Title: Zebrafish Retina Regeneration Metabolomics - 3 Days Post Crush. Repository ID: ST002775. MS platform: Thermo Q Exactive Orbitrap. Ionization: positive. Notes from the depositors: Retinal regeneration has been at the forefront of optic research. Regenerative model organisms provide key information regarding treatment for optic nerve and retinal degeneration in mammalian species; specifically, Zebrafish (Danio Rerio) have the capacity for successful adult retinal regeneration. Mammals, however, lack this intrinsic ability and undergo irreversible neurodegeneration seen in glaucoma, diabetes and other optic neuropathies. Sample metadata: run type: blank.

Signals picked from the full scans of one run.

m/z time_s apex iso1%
135.104 682 2.5e4 -
108.045 682 2.5e4 -
291.253 682 2.2e4 -
307.866 682 2.1e4 -
222.889 683 5.4e4 -
218.920 683 3.5e4 -
200.952 683 3.3e4 -
278.903 684 6.3e4 -
75.100 684 2.3e4 -
239.200 684 2.2e4 -
210.134 684 2.1e4 -
218.936 685 4.5e4 -
537.165 685 2.2e4 -
647.558 686 5.1e4 -
311.929 686 2.9e4 -
70.066 686 2.6e4 -
102.055 686 2.6e4 -
258.980 687 5.2e4 -
378.960 687 2.7e4 -
113.133 687 2.0e4 -
227.925 688 4.5e4 -
336.949 688 4.1e4 -
118.972 688 3.7e4 -
132.987 688 2.6e4 -
179.996 689 3.7e4 -
156.948 689 3.2e4 -
370.930 689 2.4e4 -
82.946 691 6.2e4 -
233.913 691 2.7e4 -
284.910 691 2.6e4 -
114.111 691 2.6e4 -
165.925 692 4.3e4 -
139.123 693 5.2e4 -
872.770 694 5.1e4 -
898.786 694 3.7e4 -
820.739 694 3.5e4 -
111.092 694 3.3e4 -
103.039 694 2.7e4 -
334.996 694 2.6e4 -
343.911 694 2.1e4 -
148.060 694 2.1e4 -
184.889 694 2.0e4 -
356.978 695 3.7e4 -
846.755 695 2.9e4 -
88.040 695 2.5e4 -
257.247 695 2.4e4 -
853.725 696 4.6e4 -
115.112 696 4.5e4 -
141.139 696 4.0e4 -
879.741 697 4.8e4 -
121.029 697 4.5e4 -
905.757 697 3.8e4 -
177.112 697 2.5e4 -
306.272 697 2.4e4 -
87.081 698 5.4e4 -
822.755 698 5.4e4 -
85.065 698 4.9e4 -
97.102 698 3.7e4 -
229.216 698 3.6e4 -
281.051 698 3.5e4 -
99.044 698 3.2e4 -
225.060 698 2.6e4 -
197.190 698 2.5e4 -
81.018 698 2.3e4 -
836.770 699 4.2e4 -
97.065 699 4.1e4 -
85.078 699 3.9e4 -
205.159 699 3.6e4 -
137.060 699 3.1e4 -
90.064 699 2.6e4 -
98.097 699 2.3e4 -
121.065 700 6.2e4 -
298.082 700 5.7e4 -
235.206 700 5.5e4 -
881.756 700 5.4e4 -
123.044 700 4.1e4 -
107.050 700 3.9e4 -
151.075 700 3.8e4 -
199.133 700 3.5e4 -
211.206 700 3.1e4 -
183.174 700 3.0e4 -
116.032 700 3.0e4 -
81.045 700 2.6e4 -
84.083 701 6.2e4 -
299.062 701 5.6e4 -
183.080 701 4.8e4 -
204.138 701 4.2e4 -
224.063 701 4.0e4 -
327.078 701 3.5e4 -
211.133 701 2.9e4 -
177.139 701 2.8e4 -
149.132 701 2.8e4 -
116.053 702 3.7e4 -
138.136 702 2.7e4 -
116.097 702 2.3e4 -
236.173 703 3.5e4 -
213.149 703 3.3e4 -
71.050 703 2.7e4 -
217.159 704 3.8e4 -
169.086 704 3.8e4 -
